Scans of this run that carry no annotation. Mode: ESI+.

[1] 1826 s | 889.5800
283.0018  72
283.9729  17
284.9731  14
505.2492  46
590.6821  14
607.6196  26
628.6025  17
629.5903  100
871.6088  51
872.6685  14

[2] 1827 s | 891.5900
505.3329  40
507.3192  43
539.4742  36
631.7109  50
706.6761  95
791.6750  23
831.7408  19
862.7475  18
873.7787  100
874.8222  22

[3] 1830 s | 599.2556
225.1712  43
269.3105  7
311.3251  4
313.2530  100
339.9752  24
542.4626  4
543.3575  13
580.5761  9
581.6411  34
582.2603  98

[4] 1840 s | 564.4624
265.1090  10
267.2590  4
270.2560  100
298.2921  4
321.2162  5
332.2791  4
508.4181  80
528.3560  15
546.4698  28
547.4269  6

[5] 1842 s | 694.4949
184.0157  19
185.0128  5
309.2381  14
311.2530  15
337.3865  6
514.5305  5
607.4362  100
638.4245  26
676.5369  29
677.5837  10

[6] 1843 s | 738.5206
95.0854  3
110.0753  2
124.9998  4
132.1381  61
155.0098  3
184.0730  100
185.0764  14
186.0774  5
218.1010  5
467.8897  2

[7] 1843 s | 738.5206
183.9967  73
185.0022  18
364.3371  24
375.2497  78
378.2911  18
597.5056  67
679.5471  16
703.5455  25
720.5335  100
721.5679  32

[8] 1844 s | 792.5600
184.0182  7
408.3113  1
521.5441  4
593.5789  1
605.5880  13
606.6219  18
607.5938  100
608.2388  4
651.5781  4
774.6146  7

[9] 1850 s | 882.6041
283.0027  17
287.0112  10
599.6840  12
600.6015  15
621.6027  15
622.5013  90
623.5785  12
795.6506  100
864.5474  55
865.6225  19

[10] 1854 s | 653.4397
199.1485  11
259.0541  10
341.2907  19
369.3252  10
515.3459  35
517.3792  30
533.3729  77
597.3772  37
634.7747  11
635.4962  100

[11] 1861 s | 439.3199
233.0934  14
243.1963  4
327.1305  21
382.4418  12
383.2447  100
384.1745  9
411.3893  4
420.3139  7
421.3315  25
422.3878  7

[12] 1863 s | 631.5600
267.1991  5
273.1991  8
291.2999  6
293.2371  4
341.2814  100
342.2995  11
343.2756  5
347.2791  11
557.6132  5
613.5710  7

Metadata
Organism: Homo sapiens
Mass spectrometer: LTQ Orbitrap Velos
Preparation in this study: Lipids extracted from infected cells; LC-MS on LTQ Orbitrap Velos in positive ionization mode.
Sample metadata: method: lipidomics, positive ionization, LTQ Orbitrap Velos; material: cells; strain: 2B4; treatment: mock infection; dose: MOI 5; time: 12 h post-infection
Dataset: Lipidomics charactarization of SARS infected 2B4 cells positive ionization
